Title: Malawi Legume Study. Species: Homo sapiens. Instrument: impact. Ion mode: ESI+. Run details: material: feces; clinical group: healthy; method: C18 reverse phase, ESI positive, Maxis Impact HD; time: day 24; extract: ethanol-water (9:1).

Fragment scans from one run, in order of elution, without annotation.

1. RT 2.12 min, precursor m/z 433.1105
107.0494	100
108.0519	9
122.0271	15
129.0547	9
163.9828	6
181.0114	22
217.0877	6
253.1059	8
327.0669	11
433.1079	29

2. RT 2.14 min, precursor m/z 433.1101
107.0494	100
108.0518	7
122.0269	16
129.0546	6
149.0593	7
181.0107	18
191.0706	8
253.1075	14
327.0684	9
433.1100	41

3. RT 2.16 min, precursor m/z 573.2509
156.0113	9
211.1100	8
219.0727	9
244.1277	8
323.1433	8
337.1113	17
365.1440	9
445.9532	11
571.1072	9
573.2471	100

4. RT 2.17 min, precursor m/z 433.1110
85.0284	9
107.0494	100
122.0255	16
129.0554	8
161.0614	7
163.9820	8
181.0080	20
191.0747	7
327.0664	8
433.1090	42

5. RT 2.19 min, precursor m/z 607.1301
149.0575	4
261.0523	5
337.0540	14
337.1064	100
338.1063	23
353.0617	5
357.1232	5
365.0301	4
491.1388	5
589.2119	5

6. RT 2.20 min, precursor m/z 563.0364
156.0118	14
263.1342	10
271.0330	18
277.1135	11
293.0128	100
294.0197	24
295.0138	11
363.0035	18
504.0211	14
507.1830	12

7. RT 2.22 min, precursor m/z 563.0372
271.0260	11
272.0463	7
293.0151	100
294.9979	8
311.0304	12
404.9194	8
430.2231	10
469.4843	8
496.0260	7
500.7364	7

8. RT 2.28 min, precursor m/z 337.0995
147.0457	100
158.9341	9
172.0143	8
181.0475	13
219.0705	8
229.1367	9
248.1153	8
293.9236	8
303.7918	9
315.1859	12

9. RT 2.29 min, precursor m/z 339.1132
147.0444	17
148.0483	4
337.1060	100

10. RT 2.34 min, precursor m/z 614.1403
337.0822	26
355.0914	22
429.0553	65
471.0542	27
497.1026	47
531.0709	28
581.1373	59
595.1689	25
596.6488	25
599.1367	100

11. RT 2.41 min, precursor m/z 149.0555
105.0344	100
127.0266	16
130.0040	20
132.0423	12
133.0052	18
134.9387	22
140.9531	11

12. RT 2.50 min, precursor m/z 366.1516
136.0069	45
156.0147	48
177.0498	72
195.9603	53
268.9378	50
270.0418	100
289.1760	58
317.0641	53
359.1029	50
364.1747	67

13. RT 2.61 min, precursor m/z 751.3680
126.0523	12
138.0553	39
168.0663	34
186.0793	11
204.0867	40
366.1398	100
367.1373	11
545.2950	32
670.8452	14
751.3701	14

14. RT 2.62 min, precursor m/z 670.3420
126.0552	25
139.0570	15
168.0663	15
181.0995	13
186.0773	39
199.1157	19
204.0876	100
205.0883	18
545.2944	16
622.0198	43

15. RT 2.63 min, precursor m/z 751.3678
138.0552	42
144.0645	11
168.0649	25
181.0979	11
199.1066	15
204.0868	63
366.1395	100
367.1432	12
545.2980	26
546.2940	9

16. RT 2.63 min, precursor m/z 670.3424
126.0539	17
138.0558	57
168.0620	11
181.0985	11
186.0762	18
199.1099	10
204.0878	100
545.2930	14
546.2898	16
622.0408	11

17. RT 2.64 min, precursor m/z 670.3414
126.0557	16
138.0534	30
168.0656	10
181.0998	11
186.0771	25
187.1465	8
204.0863	100
205.0914	10
545.2919	20
622.0294	14

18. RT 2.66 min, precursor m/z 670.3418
126.0539	41
138.0551	38
168.0716	15
181.1013	29
186.0812	22
204.0855	100
337.1076	14
545.2911	33
546.2899	13
622.0297	22

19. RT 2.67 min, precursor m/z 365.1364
86.0977	10
99.0465	11
167.1554	9
177.0343	10
225.1278	8
233.1345	8
305.0789	11
340.6505	13
343.0619	15
365.1379	100

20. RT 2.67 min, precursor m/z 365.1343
134.1055	6
136.0829	7
165.0922	6
169.1387	6
193.1235	7
261.0196	8
283.9733	7
301.1530	7
348.0687	11
365.1382	100

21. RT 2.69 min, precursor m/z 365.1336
106.9797	8
173.1285	9
197.0270	8
200.0867	10
203.1776	9
208.0598	8
227.1639	8
304.9964	8
363.1878	10
365.1385	100

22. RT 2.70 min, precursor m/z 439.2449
119.0487	10
147.0447	95
204.1027	63
205.1017	17
218.1242	12
275.1749	23
292.2019	100
293.2135	17
437.2003	10
439.2400	63

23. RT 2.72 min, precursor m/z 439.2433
119.0497	15
147.0446	100
201.0558	11
204.1024	39
275.1767	22
292.2008	59
293.2075	13
421.2109	6
422.1637	8
439.2422	28

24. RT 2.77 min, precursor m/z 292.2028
119.0500	10
147.0458	23
201.0127	10
204.1074	18
210.8766	10
274.0897	15
275.0870	11
276.1804	13
282.1674	16
292.2003	100

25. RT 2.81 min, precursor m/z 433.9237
119.0491	22
147.0444	100
204.1033	65
221.1355	19
271.0632	30
283.0600	21
292.2060	38
295.0568	14
313.0688	27
397.0904	27

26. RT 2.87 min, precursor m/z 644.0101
107.0508	10
224.1141	15
245.1166	10
279.9992	11
286.0950	10
298.0772	10
395.1149	11
404.0411	12
542.7900	11
644.0121	100

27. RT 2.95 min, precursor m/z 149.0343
105.0336	100
107.0215	26
126.0460	21
138.0054	20

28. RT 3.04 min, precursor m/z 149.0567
95.0507	6
98.0160	8
99.0058	12
105.0328	12
106.0455	9
110.0064	8
134.0467	7
145.0708	6
146.0134	6
149.0599	100

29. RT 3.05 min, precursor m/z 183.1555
77.0065	11
98.9856	7
117.9783	6
118.9401	6
155.1365	7
156.1147	11
156.1385	100
157.1455	15
169.0627	7
179.0113	7

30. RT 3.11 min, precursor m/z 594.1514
85.0287	4
103.0394	4
127.0403	11
145.0511	5
163.0560	4
187.0613	9
287.0546	100
288.0601	18
343.1655	4
591.4217	6

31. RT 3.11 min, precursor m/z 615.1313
229.1553	12
243.9409	10
287.0582	17
356.1525	15
361.0108	11
379.0364	18
401.0740	15
448.8493	12
557.5970	11
615.1288	100

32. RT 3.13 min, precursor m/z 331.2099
97.1031	4
147.0419	4
149.0596	47
150.0610	6
156.0772	3
163.0115	4
291.0637	4
301.0573	4
329.1976	10
331.2082	100

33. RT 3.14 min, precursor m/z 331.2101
83.0505	3
105.0399	4
111.0814	3
147.0569	4
149.0602	37
150.0663	5
165.0370	3
207.8599	5
329.1941	15
331.2097	100

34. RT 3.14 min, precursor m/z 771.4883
151.9961	9
207.0615	8
299.1387	10
334.1140	11
422.2589	9
456.2435	11
539.3904	9
596.4170	12
769.2576	11
771.4990	100

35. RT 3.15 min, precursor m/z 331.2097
116.0735	2
147.0841	3
149.0600	45
151.0956	2
207.0547	4
218.9934	3
287.0542	4
311.1434	3
329.1910	9
331.2103	100

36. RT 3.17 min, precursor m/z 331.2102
105.0325	5
107.0875	4
149.0603	54
150.0638	5
151.0680	3
184.0620	4
271.9542	4
314.2227	4
329.1982	10
331.2099	100

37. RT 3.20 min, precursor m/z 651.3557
230.1158	5
337.1054	100
338.1059	30
339.1815	6
341.1995	10
377.2129	9
387.1913	6
558.0673	7
574.3729	5
651.3591	8

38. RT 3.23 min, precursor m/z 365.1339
135.0109	10
189.0090	9
191.0482	9
207.0171	10
287.0565	33
292.2625	11
300.8562	10
320.0164	10
349.9247	10
365.1361	100

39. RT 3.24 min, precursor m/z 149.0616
88.0757	2
99.0019	4
105.0337	19
106.0380	2
130.0494	3
130.9629	3
135.0498	5
140.0297	4
149.0608	100

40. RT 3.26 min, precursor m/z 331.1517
149.0608	100
150.0651	18
210.0642	12
227.1099	17
240.0830	14
241.0967	23
267.0974	12
283.1050	29
287.1259	17
301.1186	27

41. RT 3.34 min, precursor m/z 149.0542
85.0244	14
99.0060	9
105.0336	100
106.0375	10
123.1176	13
126.9712	13
132.0034	29
134.0042	18
138.0323	19

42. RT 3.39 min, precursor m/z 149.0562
77.0392	39
84.0431	46
105.0387	100
130.0889	43
132.1027	46

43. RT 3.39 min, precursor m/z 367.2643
116.1119	9
163.0401	8
165.0239	12
201.1311	9
204.9478	8
260.0551	8
265.9658	10
287.0579	100
288.0591	18
365.1335	39

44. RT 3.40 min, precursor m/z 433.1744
163.0588	10
167.0656	11
172.0320	10
197.0101	9
247.9169	16
284.0509	10
285.0663	12
323.0336	9
363.2336	11
433.1717	100

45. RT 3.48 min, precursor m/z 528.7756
123.9235	11
145.0475	22
216.8302	13
337.1044	16
368.9486	11
396.2766	11
400.6973	11
459.9936	12
482.0057	12
528.7688	100

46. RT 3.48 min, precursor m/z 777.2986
189.1751	9
194.1000	9
211.1673	9
463.1364	13
463.1872	100
464.1852	34
465.1837	11
482.2117	9
483.5493	9
771.3153	9

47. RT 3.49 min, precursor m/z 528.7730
102.0587	9
295.1053	16
306.9810	9
331.0170	9
458.9942	19
479.1991	12
482.0147	9
499.7217	9
526.6843	11
528.7708	100

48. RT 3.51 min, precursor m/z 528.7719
238.9812	11
271.7755	12
294.9991	11
308.0344	13
377.0179	12
416.3531	15
431.4950	11
458.9813	33
482.0076	11
528.7762	100

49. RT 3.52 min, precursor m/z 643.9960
176.0231	52
326.1621	50
398.7728	52
448.3540	50
451.0661	57
488.1837	100
490.4580	53
534.5191	72
566.8028	62
613.3254	57

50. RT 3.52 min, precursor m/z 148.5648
77.0411	38
105.0325	100
105.0706	25
129.9858	40
132.0060	23

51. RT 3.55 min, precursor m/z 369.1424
83.0528	11
117.0916	30
118.0932	12
248.0534	10
269.0869	9
287.0574	100
297.9869	11
323.0972	50
324.1062	11
369.1384	53

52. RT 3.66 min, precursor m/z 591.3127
164.0718	7
287.0544	7
343.1669	100
344.1701	28
345.1839	8
423.0724	8
466.2338	6
467.2298	20
589.3051	8
591.3156	54

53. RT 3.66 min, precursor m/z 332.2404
85.0279	7
120.0795	10
144.0412	6
149.0610	100
216.1736	6
227.1269	5
244.9975	5
273.1734	6
303.1443	7
313.9806	5

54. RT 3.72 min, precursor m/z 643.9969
147.0419	60
275.9160	60
331.0940	62
334.0682	100
415.3097	68
487.7327	75
488.0415	96
533.0503	64
615.2496	64
642.1083	77

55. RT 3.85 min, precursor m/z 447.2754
181.0430	10
183.1136	9
249.9939	11
281.2394	10
328.9981	9
337.9985	10
377.2784	9
386.6908	13
403.6990	12
447.2738	100

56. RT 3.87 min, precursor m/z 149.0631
105.0347	12
106.0278	5
121.0674	4
130.0885	5
149.0597	100

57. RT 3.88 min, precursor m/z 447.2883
123.9824	86
166.0752	86
177.0554	89
184.0942	95
247.0444	100
250.0566	89
297.1710	92
384.4605	86
402.1817	97
412.3176	89

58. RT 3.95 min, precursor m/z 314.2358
149.0602	100
149.1029	4
150.0640	13
227.1149	7
242.1118	4
269.1318	6
287.1342	7
287.1565	4
312.2219	4
314.2348	28

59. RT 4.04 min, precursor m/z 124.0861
81.0688	3
83.0627	7
102.9664	4
124.0877	100

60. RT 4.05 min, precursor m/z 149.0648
105.0332	100
106.0402	24
106.9624	30
127.0521	27
128.0105	18
128.9872	46
133.0606	31

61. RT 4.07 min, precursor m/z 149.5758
77.0388	24
95.0511	20
105.0360	100

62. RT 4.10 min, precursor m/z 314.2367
85.0291	21
129.1012	4
144.1048	6
149.0593	100
150.0641	11
153.1247	5
183.0921	4
235.1292	6
255.1543	5
290.9246	6

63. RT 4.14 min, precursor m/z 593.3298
245.2915	5
337.1126	5
343.1663	18
394.0630	7
431.2633	6
479.4736	5
520.8158	7
585.0560	5
591.2967	10
593.3318	100

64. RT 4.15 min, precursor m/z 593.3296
147.1203	5
341.1384	5
343.1659	10
344.1736	5
366.1125	5
429.2370	5
431.2748	6
591.3099	9
591.3478	7
593.3313	100

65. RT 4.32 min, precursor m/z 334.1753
105.0311	14
149.0603	100
150.0634	11
179.0613	9
228.1510	9
237.1552	18
246.1552	18
264.1453	9
307.1542	12
328.2015	13

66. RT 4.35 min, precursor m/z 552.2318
337.0992	13
395.2325	14
401.1931	15
413.2465	34
414.2374	14
493.1930	14
495.1966	16
511.1981	33
529.2174	100
530.2188	17

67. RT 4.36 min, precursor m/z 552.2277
149.1331	13
395.2233	13
413.2366	83
431.2432	35
493.1961	18
511.2025	40
529.1806	19
529.2176	100
530.2202	23
547.2163	12

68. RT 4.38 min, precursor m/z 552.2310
269.1057	18
395.2343	16
413.2352	76
414.2350	19
431.2551	31
449.2484	13
493.1955	13
511.2073	37
529.2139	100
530.2179	20

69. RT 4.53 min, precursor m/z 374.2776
145.1004	8
199.1476	7
213.1652	8
239.1800	11
245.1537	6
254.2035	8
273.1834	5
355.2637	100
356.2662	29
374.2768	12

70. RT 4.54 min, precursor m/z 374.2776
159.1174	7
199.1482	7
213.1646	6
239.1798	12
245.1532	8
254.2045	7
337.2545	7
355.2635	100
356.2666	26
374.2770	7

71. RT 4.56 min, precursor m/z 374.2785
145.1016	6
199.1485	5
213.1630	6
227.1813	5
239.1799	7
245.1540	10
337.2517	8
355.2636	100
356.2680	30
374.2794	9

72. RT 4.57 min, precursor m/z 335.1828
123.0781	8
131.0918	5
150.0633	16
185.0377	6
205.9953	6
254.8610	6
272.1278	7
283.0614	7
333.1985	7
335.1853	100

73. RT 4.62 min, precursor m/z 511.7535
237.0335	13
279.0406	24
425.0998	15
481.0807	19
491.2455	14
491.7387	12
500.2478	100
500.7476	60
501.2502	34
511.7517	13

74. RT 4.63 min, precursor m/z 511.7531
185.0111	8
203.0216	10
279.0374	13
425.1006	8
481.0776	8
491.2390	11
500.2464	100
500.7499	37
501.2476	12
511.7534	8

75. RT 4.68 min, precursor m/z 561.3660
179.0038	74
185.0365	89
187.0068	87
318.9575	100
337.1085	89
357.0010	76
367.3275	67
438.6699	72
458.1631	87
494.9474	65

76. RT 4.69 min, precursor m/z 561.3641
227.1341	8
253.1360	8
273.1695	8
294.9505	8
367.3344	14
395.4348	15
485.1636	9
486.9826	8
489.2576	9
561.3604	100

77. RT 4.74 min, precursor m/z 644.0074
263.1112	10
276.0475	9
415.2415	9
446.8347	9
465.3768	9
586.0045	10
605.2249	9
625.3242	9
629.2654	11
644.0075	100

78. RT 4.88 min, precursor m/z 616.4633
117.0903	70
243.9410	48
285.9551	40
289.9457	52
351.9600	38
475.9948	39
540.0063	59
558.0071	33
599.4414	43
616.4594	100

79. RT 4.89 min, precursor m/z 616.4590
175.1333	63
212.9169	42
245.9396	41
246.9220	53
247.9316	41
287.9494	48
289.9421	42
393.9667	42
540.0050	48
616.4640	100

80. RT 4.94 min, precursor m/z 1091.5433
217.2020	17
446.1144	12
465.8677	13
507.1412	33
508.1226	15
629.9091	13
710.8644	15
803.0455	16
833.3885	14
1091.5355	100

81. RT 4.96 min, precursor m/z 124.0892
80.9929	5
84.0644	5
113.9614	3
124.0859	100

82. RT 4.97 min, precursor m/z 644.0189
124.9910	10
272.1564	9
358.0855	8
420.3507	10
487.9919	8
551.2491	10
589.0156	9
606.2460	11
640.9988	12
644.0116	100

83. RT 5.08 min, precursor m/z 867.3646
147.1190	10
155.1148	8
191.0340	8
332.9521	9
453.1677	100
454.0392	9
454.1664	20
455.1650	18
689.4267	11
750.9915	9

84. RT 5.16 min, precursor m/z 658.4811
117.0886	71
175.1355	100
233.1741	40
291.2252	17
297.1250	15
349.2662	16
505.0465	11
549.0074	10
655.2770	10
658.4808	19

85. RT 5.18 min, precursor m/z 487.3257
162.1138	13
280.1338	8
284.7141	8
426.1959	8
429.2105	14
431.2470	7
465.2220	7
485.2604	10
485.3887	7
487.3225	100

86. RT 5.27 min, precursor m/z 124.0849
95.0614	4
107.0594	4
108.9579	4
124.0875	100

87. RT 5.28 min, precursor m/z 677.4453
97.0722	7
212.0406	6
219.0661	7
337.1087	11
365.1339	16
478.9390	7
519.3918	7
582.1101	7
617.3334	8
677.4432	100

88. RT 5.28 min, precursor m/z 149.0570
75.9128	9
95.0474	7
105.0342	22
124.9731	7
130.0820	5
149.0600	100

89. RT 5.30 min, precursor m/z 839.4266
221.9453	3
332.2914	3
356.1134	2
483.9765	2
509.1500	5
525.9257	2
583.2018	4
584.1972	4
678.3792	5
839.4254	100

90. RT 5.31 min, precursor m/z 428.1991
114.0654	11
149.1422	11
158.9943	9
191.0367	14
224.0330	10
227.0470	10
278.9964	10
347.1744	9
409.1056	11
428.1983	100

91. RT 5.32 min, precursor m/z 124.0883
84.0413	2
84.9557	2
96.0439	2
124.0862	100

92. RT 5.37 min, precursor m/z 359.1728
140.9850	34
159.0762	45
214.0975	40
299.2278	47
320.1517	33
337.2113	35
339.2322	51
341.2599	37
357.2761	42
359.1769	100

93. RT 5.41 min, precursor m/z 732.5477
115.0800	15
117.0919	43
157.1099	11
175.1326	34
176.1399	20
202.9340	13
229.0510	11
233.1747	16
716.5130	22
732.5443	100

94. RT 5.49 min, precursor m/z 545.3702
110.0703	8
162.1133	10
166.0897	7
242.9297	10
340.9000	9
361.4269	11
515.0176	9
542.0291	7
543.2607	10
545.3635	100

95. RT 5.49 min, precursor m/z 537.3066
87.0450	45
99.0822	12
113.0634	16
255.1540	14
305.1285	11
423.6624	12
489.0851	11
519.2120	11
534.3603	13
537.3027	100

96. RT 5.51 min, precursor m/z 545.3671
140.1176	7
162.1181	8
165.0896	8
222.9456	7
271.1130	7
398.1895	8
479.6550	9
503.3282	14
513.1285	11
545.3658	100

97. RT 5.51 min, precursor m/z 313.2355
149.0591	100
266.9770	5
272.1025	5
293.2071	10
294.2212	8
295.2210	9
296.9716	5
301.2650	6
302.0939	5
313.2357	86

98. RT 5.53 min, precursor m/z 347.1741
97.1029	9
147.0339	8
149.0124	8
156.0384	13
167.1828	7
178.0118	7
228.9826	7
298.1118	7
345.2705	7
347.1761	100

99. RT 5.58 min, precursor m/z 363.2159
109.1003	7
201.0950	9
208.0194	7
213.0551	8
219.1985	6
233.1272	9
273.0942	8
325.2088	8
334.6583	6
363.2146	100

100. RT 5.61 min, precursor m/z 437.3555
112.0867	9
116.0742	12
159.0215	10
216.0657	10
239.1562	10
310.9901	9
329.1868	10
421.0452	11
424.3418	12
437.3496	100
